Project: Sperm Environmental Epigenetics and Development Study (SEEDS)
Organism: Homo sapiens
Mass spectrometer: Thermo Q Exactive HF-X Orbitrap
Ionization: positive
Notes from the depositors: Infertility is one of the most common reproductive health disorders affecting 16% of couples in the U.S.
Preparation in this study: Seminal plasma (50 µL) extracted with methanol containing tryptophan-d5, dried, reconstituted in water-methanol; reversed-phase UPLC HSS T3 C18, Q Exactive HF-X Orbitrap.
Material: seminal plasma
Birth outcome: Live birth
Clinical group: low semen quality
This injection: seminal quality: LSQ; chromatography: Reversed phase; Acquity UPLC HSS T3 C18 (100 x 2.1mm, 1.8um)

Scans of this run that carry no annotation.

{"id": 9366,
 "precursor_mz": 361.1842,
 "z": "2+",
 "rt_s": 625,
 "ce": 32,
 "peaks": [[131.0850, 77], [163.1118, 275], [171.1170, 95], [201.1293, 77], [213.1263, 109], [231.1363, 75], [279.1732, 89], [297.1821, 228], [315.1969, 429], [329.1018, 264], [329.1895, 100], [333.2062, 100], [347.1125, 218], [353.1432, 169], [371.1530, 1000], [372.1575, 171], [389.1632, 771], [390.1646, 137]]}

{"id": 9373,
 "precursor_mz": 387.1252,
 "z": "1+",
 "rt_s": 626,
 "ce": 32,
 "peaks": [[72.9372, 50], [145.0645, 33], [159.0802, 31], [202.9787, 46], [204.9945, 104], [220.9890, 56], [267.0459, 54], [269.0639, 54], [271.0815, 82], [291.0667, 30], [315.1045, 80], [317.0810, 29], [335.0944, 30], [345.0818, 32], [355.1757, 55], [369.1138, 139], [373.1869, 119], [387.1244, 1000]]}

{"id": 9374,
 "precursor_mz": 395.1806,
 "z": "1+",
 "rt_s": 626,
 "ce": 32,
 "peaks": [[77.9684, 7], [116.9921, 7], [172.0473, 11], [279.0977, 17], [323.1002, 7], [355.1917, 12], [359.1576, 8], [377.1709, 91], [395.1794, 1000]]}

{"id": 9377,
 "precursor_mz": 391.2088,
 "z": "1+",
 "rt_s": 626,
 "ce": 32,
 "peaks": [[71.0857, 54], [149.0236, 532], [167.0341, 73], [187.0054, 47], [191.0039, 74], [225.0249, 56], [291.0752, 44], [305.0898, 47], [307.0652, 50], [309.0779, 43], [319.1041, 111], [331.1063, 49], [337.1154, 130], [355.1572, 102], [371.1513, 66], [373.1576, 1000], [377.1693, 279], [389.1622, 49]]}

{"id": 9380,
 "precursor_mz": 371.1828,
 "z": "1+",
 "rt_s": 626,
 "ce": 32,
 "peaks": [[56.9651, 273], [81.0702, 115], [165.0226, 114], [183.0326, 165], [185.0501, 155], [197.0496, 103], [261.0792, 103], [263.0961, 112], [287.2025, 105], [327.1260, 126], [329.1064, 243], [345.1442, 161], [347.1163, 119], [353.1575, 1000]]}

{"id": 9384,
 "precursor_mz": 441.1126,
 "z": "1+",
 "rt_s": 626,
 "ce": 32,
 "peaks": [[90.0910, 94], [216.9955, 45], [263.0361, 50], [291.0726, 49], [303.0572, 47], [359.1140, 63], [369.1119, 72], [377.1240, 122], [387.1258, 1000], [391.1213, 171], [395.1286, 206], [405.1388, 145], [409.1444, 248]]}

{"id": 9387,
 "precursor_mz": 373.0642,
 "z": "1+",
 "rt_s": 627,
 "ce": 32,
 "peaks": [[99.0951, 682], [355.1872, 1000]]}

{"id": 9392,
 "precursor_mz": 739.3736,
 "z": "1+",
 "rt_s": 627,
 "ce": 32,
 "peaks": [[57.0111, 51], [70.0659, 52], [353.1493, 60], [371.1557, 355], [389.1630, 1000], [619.9911, 55], [739.3743, 190]]}

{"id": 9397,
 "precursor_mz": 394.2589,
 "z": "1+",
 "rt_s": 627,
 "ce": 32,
 "peaks": [[72.0814, 18], [83.9160, 20], [99.0803, 23], [280.1578, 24], [294.1723, 41], [348.2600, 73], [376.2413, 64], [394.2566, 1000]]}

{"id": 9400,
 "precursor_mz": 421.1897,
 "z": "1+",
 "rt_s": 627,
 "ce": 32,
 "peaks": [[69.0699, 33], [187.0741, 24], [225.1293, 27], [257.1075, 52], [273.0789, 41], [283.1362, 26], [291.0903, 75], [301.1133, 22], [319.1221, 37], [353.1452, 34], [367.1892, 78], [371.1539, 485], [375.1669, 23], [385.2014, 67], [389.1633, 1000], [389.3314, 27], [403.2416, 71], [407.1720, 155]]}

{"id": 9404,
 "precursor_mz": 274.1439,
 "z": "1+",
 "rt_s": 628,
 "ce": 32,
 "peaks": [[67.9352, 258], [84.9599, 447], [86.0976, 167], [121.0287, 182], [167.0354, 161], [182.9418, 400], [183.9135, 619], [189.0553, 804], [190.1435, 167], [197.0445, 198], [202.8700, 187], [219.8712, 378], [220.8823, 361], [221.8864, 411], [227.9761, 361], [259.9050, 282], [260.0626, 231], [274.1402, 1000]]}

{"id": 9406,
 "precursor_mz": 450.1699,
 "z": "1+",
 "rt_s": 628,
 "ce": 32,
 "peaks": [[50.0160, 490], [137.0586, 522], [150.1895, 609], [164.0078, 572], [203.8833, 914], [303.8040, 1000], [307.8028, 703], [321.8052, 684], [350.8199, 601], [386.1185, 760], [390.1607, 586]]}

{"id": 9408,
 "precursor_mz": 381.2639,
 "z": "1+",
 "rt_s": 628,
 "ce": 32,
 "peaks": [[81.0697, 830], [99.0809, 695], [100.9445, 647], [131.0853, 742], [145.1043, 751], [283.2010, 740], [301.1459, 844], [327.2340, 1000]]}

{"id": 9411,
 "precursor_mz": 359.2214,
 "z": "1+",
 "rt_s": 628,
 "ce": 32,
 "peaks": [[123.0432, 837], [137.0572, 792], [143.9919, 622], [197.1338, 645], [314.8838, 872], [341.2107, 1000]]}

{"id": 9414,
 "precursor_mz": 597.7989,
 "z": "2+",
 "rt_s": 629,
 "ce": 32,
 "peaks": [[84.0445, 88], [86.0964, 1000], [102.0556, 93], [120.0807, 371], [132.1018, 519], [156.1017, 62], [185.0925, 56], [201.1235, 717], [202.1248, 53], [229.1179, 254], [230.1163, 69], [244.0923, 57], [245.0778, 81], [245.1871, 134], [376.1881, 64], [722.2950, 54], [932.3902, 54], [950.4092, 70]]}

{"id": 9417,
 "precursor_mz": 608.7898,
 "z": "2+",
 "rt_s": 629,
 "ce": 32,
 "peaks": [[86.0965, 529], [120.0808, 389], [132.1017, 200], [141.1026, 81], [156.1020, 116], [176.1062, 64], [201.1236, 1000], [229.1186, 237], [245.1846, 60], [615.2396, 88], [740.3378, 126], [841.3954, 203], [842.3918, 67], [972.3964, 150], [973.4235, 62], [988.4622, 404], [989.4551, 116], [1085.4591, 119]]}

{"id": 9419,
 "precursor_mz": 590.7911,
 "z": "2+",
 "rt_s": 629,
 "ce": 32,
 "peaks": [[84.0443, 70], [86.0965, 1000], [102.0552, 99], [120.0810, 361], [132.1022, 471], [156.1004, 64], [201.1235, 756], [202.1256, 46], [217.0916, 45], [227.0666, 57], [229.1190, 249], [230.1145, 68], [244.0918, 53], [245.0774, 87], [245.1860, 152], [345.1401, 45], [376.1855, 66], [936.3880, 69]]}

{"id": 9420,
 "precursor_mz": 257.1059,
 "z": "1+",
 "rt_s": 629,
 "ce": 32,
 "peaks": [[84.9597, 142], [143.0867, 32], [168.9286, 42], [182.9076, 44], [196.9214, 33], [198.9035, 35], [200.9208, 47], [213.0795, 59], [214.9351, 49], [216.9131, 74], [224.9168, 102], [225.0802, 221], [229.0037, 32], [229.0732, 37], [239.1429, 44], [242.9300, 389], [243.0467, 31], [243.0905, 1000]]}

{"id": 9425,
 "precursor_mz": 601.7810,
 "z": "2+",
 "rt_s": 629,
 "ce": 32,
 "peaks": [[86.0965, 491], [120.0810, 373], [132.1020, 218], [141.1021, 66], [156.1021, 107], [201.1236, 1000], [202.1266, 62], [229.1181, 210], [529.2402, 59], [740.3497, 81], [827.3777, 236], [828.3696, 55], [829.3356, 59], [958.3792, 141], [959.3697, 53], [974.4449, 401], [975.4408, 140], [1071.4711, 96]]}

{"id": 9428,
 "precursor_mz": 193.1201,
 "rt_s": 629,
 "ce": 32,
 "peaks": [[56.9423, 88], [56.9652, 111], [72.9370, 227], [84.9598, 944], [90.9471, 98], [115.0067, 178], [116.9623, 351], [128.9570, 107], [132.9576, 429], [133.0168, 290], [146.9680, 194], [147.9660, 79], [160.9529, 223], [161.0120, 961], [164.9795, 86], [178.9655, 140], [179.0226, 282], [193.1205, 1000]]}

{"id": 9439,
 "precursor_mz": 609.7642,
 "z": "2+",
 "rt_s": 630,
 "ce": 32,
 "peaks": [[86.0964, 209], [120.0808, 81], [132.1012, 58], [201.1232, 118], [272.1152, 71], [294.1290, 64], [329.6406, 60], [365.6391, 71], [387.1598, 112], [423.1555, 156], [423.6522, 55], [444.1624, 58], [487.6678, 146], [495.7082, 63], [552.2484, 82], [553.2261, 155], [601.2555, 64], [609.7631, 1000]]}

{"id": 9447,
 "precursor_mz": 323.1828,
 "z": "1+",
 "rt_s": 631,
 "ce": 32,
 "peaks": [[72.9370, 24], [84.9372, 18], [144.9958, 13], [190.8725, 49], [191.8811, 19], [206.8682, 34], [208.8835, 100], [218.8683, 73], [220.8855, 29], [224.8750, 13], [234.9046, 14], [236.8806, 16], [248.8784, 22], [276.8739, 15], [277.0928, 16], [305.1718, 16], [308.9384, 67], [323.1840, 1000]]}

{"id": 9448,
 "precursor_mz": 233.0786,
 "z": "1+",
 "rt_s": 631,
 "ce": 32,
 "peaks": [[56.9651, 57], [84.9598, 208], [99.0804, 102], [100.9912, 96], [155.0384, 278], [156.9903, 51], [171.0064, 61], [173.0148, 39], [173.0487, 806], [175.0006, 69], [183.0336, 68], [187.0019, 79], [189.0163, 125], [191.0597, 137], [201.0457, 1000], [205.0120, 211], [219.0216, 382], [233.0759, 162]]}

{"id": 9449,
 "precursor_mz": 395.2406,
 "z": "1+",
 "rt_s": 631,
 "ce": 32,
 "peaks": [[80.9486, 287], [110.9039, 314], [345.1372, 370], [363.1484, 1000], [377.2377, 359]]}

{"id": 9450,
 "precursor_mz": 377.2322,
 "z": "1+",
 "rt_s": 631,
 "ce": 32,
 "peaks": [[57.0431, 361], [341.2076, 498], [349.4006, 552], [359.2214, 1000]]}

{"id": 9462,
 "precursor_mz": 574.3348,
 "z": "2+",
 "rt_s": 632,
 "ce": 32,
 "peaks": [[86.0964, 374], [87.0990, 59], [110.0710, 163], [131.9268, 58], [141.1028, 86], [147.1146, 64], [156.1024, 89], [183.1098, 63], [201.1234, 1000], [202.1245, 129], [229.1175, 115], [446.3018, 410], [447.3019, 86], [460.2810, 164], [516.8143, 206], [574.3334, 998], [919.5682, 305], [920.5378, 125]]}

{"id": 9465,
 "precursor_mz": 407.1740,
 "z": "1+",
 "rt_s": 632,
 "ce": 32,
 "peaks": [[166.0901, 57], [185.0123, 53], [197.0123, 60], [211.0236, 54], [223.0273, 126], [225.0430, 84], [245.0524, 54], [275.0611, 175], [289.0759, 136], [293.0787, 101], [307.0874, 57], [317.1081, 75], [331.0831, 410], [335.1176, 336], [345.1380, 59], [371.1460, 339], [375.1974, 171], [389.1442, 1000]]}

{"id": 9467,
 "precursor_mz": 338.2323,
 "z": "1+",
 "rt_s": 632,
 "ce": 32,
 "peaks": [[85.0283, 759], [220.8788, 139], [221.8805, 159], [304.9372, 120], [338.2359, 1000]]}

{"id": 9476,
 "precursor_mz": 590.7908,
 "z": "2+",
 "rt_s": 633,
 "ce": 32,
 "peaks": [[86.0963, 1000], [108.9468, 185], [110.0715, 314], [120.0811, 410], [132.1022, 444], [143.2147, 197], [201.1251, 622], [229.1199, 242]]}

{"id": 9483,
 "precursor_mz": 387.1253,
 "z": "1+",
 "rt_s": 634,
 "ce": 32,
 "peaks": [[72.9366, 49], [145.0635, 49], [159.0784, 37], [202.9771, 38], [204.9936, 98], [220.9882, 71], [223.0042, 48], [235.0025, 52], [247.0000, 37], [263.0393, 42], [273.0557, 50], [291.0658, 54], [315.0981, 83], [329.0835, 130], [355.1783, 120], [369.1192, 40], [373.1841, 160], [387.1210, 1000]]}

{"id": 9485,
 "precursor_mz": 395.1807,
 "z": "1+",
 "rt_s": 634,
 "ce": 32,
 "peaks": [[172.0465, 352], [186.9517, 254], [302.8028, 227], [377.1532, 1000]]}

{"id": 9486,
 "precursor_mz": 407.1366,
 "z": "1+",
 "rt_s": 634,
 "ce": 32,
 "peaks": [[185.0128, 93], [235.0345, 81], [237.0413, 70], [275.0677, 120], [289.0741, 156], [317.1060, 109], [319.1165, 60], [331.0841, 305], [335.1139, 248], [337.1343, 67], [345.1381, 94], [371.1393, 308], [375.2003, 218], [387.1180, 115], [389.1422, 1000]]}

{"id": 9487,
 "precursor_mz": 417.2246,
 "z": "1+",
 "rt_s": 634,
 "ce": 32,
 "peaks": [[399.2145, 56], [417.2250, 1000]]}

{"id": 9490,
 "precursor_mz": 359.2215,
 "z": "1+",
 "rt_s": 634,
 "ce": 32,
 "peaks": [[81.0701, 217], [91.0544, 168], [93.0700, 294], [95.0855, 180], [105.0698, 209], [117.0703, 215], [119.0855, 189], [131.0858, 211], [135.0806, 290], [143.0862, 184], [145.1007, 203], [157.1013, 172], [169.1015, 164], [213.1271, 176], [305.1896, 199], [323.2007, 669], [341.2117, 813], [359.2262, 1000]]}

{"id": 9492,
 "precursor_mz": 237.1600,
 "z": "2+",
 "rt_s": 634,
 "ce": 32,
 "peaks": [[59.2656, 50], [59.2729, 46], [73.0466, 112], [89.0423, 41], [91.0568, 56], [107.0525, 92], [179.1057, 51], [192.9642, 52], [204.9635, 35], [207.0324, 79], [207.0691, 232], [222.9752, 99], [223.0639, 1000], [223.1147, 40], [224.0632, 43], [225.0786, 56], [255.0905, 48]]}

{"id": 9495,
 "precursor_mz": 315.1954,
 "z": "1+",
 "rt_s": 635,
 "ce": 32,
 "peaks": [[69.0699, 218], [81.0704, 204], [85.0286, 436], [129.0705, 177], [131.0849, 179], [143.0852, 190], [157.0998, 223], [159.0793, 179], [171.1152, 197], [181.1002, 157], [185.0969, 384], [199.1129, 214], [201.1273, 375], [213.1280, 407], [217.1221, 214], [231.1382, 346], [279.1735, 325], [297.1849, 1000]]}

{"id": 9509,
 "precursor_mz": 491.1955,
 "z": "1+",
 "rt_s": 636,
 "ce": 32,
 "peaks": [[53.0173, 36], [54.0278, 39], [107.9236, 38], [115.0065, 47], [135.8693, 34], [221.0489, 39], [327.1308, 46], [345.1392, 64], [355.1260, 107], [397.1689, 292], [415.1787, 247], [423.1391, 41], [441.1569, 165], [459.1690, 671], [477.1793, 1000]]}

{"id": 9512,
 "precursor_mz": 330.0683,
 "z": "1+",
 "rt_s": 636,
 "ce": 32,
 "peaks": [[84.9598, 954], [106.8824, 47], [270.0440, 200], [288.0557, 220], [297.8735, 66], [298.0424, 425], [316.0525, 1000], [330.0714, 56]]}

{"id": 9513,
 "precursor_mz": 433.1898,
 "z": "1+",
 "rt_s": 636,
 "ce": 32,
 "peaks": [[56.9651, 29], [191.0392, 35], [205.0529, 21], [207.0320, 35], [209.0484, 35], [219.0322, 34], [225.0434, 47], [237.0435, 43], [247.0635, 34], [263.0957, 29], [265.0745, 22], [291.0908, 55], [327.1610, 31], [345.1720, 42], [371.1721, 24], [397.1758, 126], [415.1799, 296], [433.1902, 1000]]}

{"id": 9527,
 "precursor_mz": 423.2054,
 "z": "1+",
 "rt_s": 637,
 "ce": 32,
 "peaks": [[331.1194, 33], [349.1337, 23], [355.1579, 75], [373.1685, 403], [391.1792, 1000], [405.1934, 42], [409.1897, 132], [423.2023, 32]]}

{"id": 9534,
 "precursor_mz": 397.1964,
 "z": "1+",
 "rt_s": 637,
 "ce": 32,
 "peaks": [[267.1016, 7], [281.1108, 24], [285.1130, 11], [299.1233, 7], [303.1255, 22], [321.1400, 7], [329.1365, 6], [335.1405, 6], [361.1750, 6], [365.1650, 17], [377.1835, 9], [379.1881, 74], [383.1707, 18], [395.1904, 9], [397.1971, 1000]]}

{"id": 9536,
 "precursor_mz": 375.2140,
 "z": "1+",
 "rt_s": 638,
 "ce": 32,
 "peaks": [[357.2039, 21], [375.2141, 1000]]}

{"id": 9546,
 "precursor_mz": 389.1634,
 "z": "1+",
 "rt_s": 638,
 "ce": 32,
 "peaks": [[55.9347, 67], [72.9374, 62], [145.0652, 70], [202.9780, 59], [204.9932, 68], [220.9862, 89], [229.0300, 112], [257.0609, 51], [275.0735, 58], [281.0564, 49], [297.0745, 46], [331.1242, 46], [347.0924, 48], [353.1276, 73], [357.1916, 155], [371.1355, 1000], [375.2019, 277], [387.1219, 79]]}

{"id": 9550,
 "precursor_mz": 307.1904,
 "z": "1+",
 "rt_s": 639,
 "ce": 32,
 "peaks": [[81.0701, 202], [83.0856, 975], [91.0545, 215], [95.0858, 192], [107.0857, 242], [111.0811, 202], [119.0865, 201], [129.0707, 326], [131.0856, 382], [133.1023, 204], [143.0858, 283], [145.1023, 255], [171.1175, 321], [211.1485, 596], [225.1647, 297], [253.1600, 215], [271.1695, 1000], [289.1818, 334]]}

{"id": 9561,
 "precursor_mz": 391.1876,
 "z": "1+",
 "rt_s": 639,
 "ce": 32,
 "peaks": [[56.9650, 28], [149.0226, 37], [169.0162, 25], [170.9959, 32], [187.0269, 23], [211.0268, 25], [221.0500, 22], [243.0330, 23], [261.0801, 31], [277.0746, 28], [291.0906, 23], [321.1415, 22], [329.1453, 29], [331.1201, 94], [349.1323, 48], [355.1591, 165], [373.1688, 1000], [389.1255, 67]]}

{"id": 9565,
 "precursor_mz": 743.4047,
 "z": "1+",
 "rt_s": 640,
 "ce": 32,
 "peaks": [[331.1205, 49], [349.1288, 29], [355.1584, 102], [373.1685, 535], [391.1791, 1000], [405.1955, 33], [409.1906, 104], [725.3913, 31], [743.4048, 341]]}

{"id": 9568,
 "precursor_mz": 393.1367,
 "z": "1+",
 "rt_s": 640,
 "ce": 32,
 "peaks": [[171.0114, 117], [176.9865, 140], [189.0221, 165], [191.0016, 243], [213.0233, 197], [225.0238, 126], [237.0225, 117], [239.0385, 140], [279.0717, 181], [293.0844, 140], [305.0853, 139], [307.1021, 150], [313.0771, 115], [339.0876, 129], [349.1151, 132], [357.1750, 175], [375.1828, 1000], [391.1182, 447]]}

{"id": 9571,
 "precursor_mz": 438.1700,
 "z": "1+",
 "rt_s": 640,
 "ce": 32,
 "peaks": [[55.9349, 65], [70.9183, 44], [222.0351, 96], [291.0680, 57], [309.0829, 79], [344.1054, 71], [356.1672, 59], [362.1157, 139], [374.1754, 317], [388.1345, 445], [391.1819, 72], [392.1829, 1000], [406.1413, 322], [410.1982, 95], [420.1584, 64]]}

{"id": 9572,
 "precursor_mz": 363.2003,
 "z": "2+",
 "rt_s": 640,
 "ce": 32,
 "peaks": [[50.8289, 183], [55.6276, 148], [65.3358, 167], [111.0815, 232], [277.6347, 166], [280.4568, 172], [299.2011, 472], [301.1077, 418], [331.1178, 319], [345.1506, 325], [349.1702, 356], [373.1683, 455], [381.1613, 492], [391.1814, 1000]]}

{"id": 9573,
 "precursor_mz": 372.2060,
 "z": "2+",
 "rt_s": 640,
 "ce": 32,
 "peaks": [[151.6306, 149], [290.8589, 148], [299.2037, 260], [317.2124, 270], [354.1751, 183], [355.1872, 424], [390.1609, 220], [391.1774, 1000], [392.1828, 160]]}

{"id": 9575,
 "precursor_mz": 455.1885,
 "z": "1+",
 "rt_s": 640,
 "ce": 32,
 "peaks": [[100.9478, 152], [103.0642, 98], [218.0572, 164], [279.1943, 127], [377.1857, 123], [395.1850, 175], [397.1984, 1000]]}

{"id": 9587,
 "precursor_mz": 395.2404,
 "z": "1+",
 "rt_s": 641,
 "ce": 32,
 "peaks": [[301.1093, 21], [313.1818, 13], [327.1337, 8], [345.1346, 8], [359.2193, 7], [363.1538, 19], [377.2462, 52], [381.1572, 35], [395.2447, 1000]]}

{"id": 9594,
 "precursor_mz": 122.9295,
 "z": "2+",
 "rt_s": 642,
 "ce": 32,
 "peaks": [[59.9307, 80], [60.9383, 147], [67.0545, 55], [76.9332, 104], [77.9411, 80], [81.0699, 291], [90.9034, 492], [90.9484, 104], [93.9359, 198], [94.9438, 147], [95.0492, 570], [95.0861, 74], [99.0032, 210], [106.9436, 1000], [108.9144, 53], [108.9594, 739], [113.0189, 319], [124.9535, 96]]}

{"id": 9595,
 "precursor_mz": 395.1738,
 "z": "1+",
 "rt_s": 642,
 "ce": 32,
 "peaks": [[301.1167, 114], [313.1791, 102], [377.2384, 1000], [381.1642, 177]]}

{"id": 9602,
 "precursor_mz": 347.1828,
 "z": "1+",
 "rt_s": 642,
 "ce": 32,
 "peaks": [[133.9761, 38], [142.9982, 45], [216.9824, 48], [329.1720, 130], [333.8477, 63], [347.1862, 1000]]}

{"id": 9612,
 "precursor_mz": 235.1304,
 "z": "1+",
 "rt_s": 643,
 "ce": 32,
 "peaks": [[54.0100, 38], [84.9598, 82], [107.0492, 65], [107.0859, 44], [121.1002, 46], [123.0974, 43], [131.0853, 52], [133.1013, 55], [163.0271, 67], [175.1130, 60], [175.1472, 60], [179.1091, 72], [189.0443, 76], [203.0606, 63], [207.0543, 117], [216.8071, 46], [235.1290, 1000]]}

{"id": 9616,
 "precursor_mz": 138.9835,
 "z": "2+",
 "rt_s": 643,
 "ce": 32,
 "peaks": [[67.4517, 993], [79.9567, 896], [219.4408, 1000]]}

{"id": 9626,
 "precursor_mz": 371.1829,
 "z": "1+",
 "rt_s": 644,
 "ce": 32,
 "peaks": [[56.9653, 10], [70.0591, 7], [165.0209, 9], [183.0324, 11], [185.0516, 8], [226.1167, 13], [353.1660, 67], [371.1805, 1000]]}

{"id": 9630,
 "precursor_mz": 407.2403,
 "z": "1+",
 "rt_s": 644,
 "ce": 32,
 "peaks": [[283.0630, 9], [291.0687, 6], [309.0774, 13], [371.1376, 31], [375.2133, 21], [380.4131, 7], [389.1320, 61], [389.2318, 29], [407.2421, 1000]]}

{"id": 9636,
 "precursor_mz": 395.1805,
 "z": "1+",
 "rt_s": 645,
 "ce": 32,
 "peaks": [[116.9933, 136], [276.0634, 130], [301.1110, 391], [340.2325, 116], [363.1520, 351], [377.1630, 1000], [381.1577, 484]]}
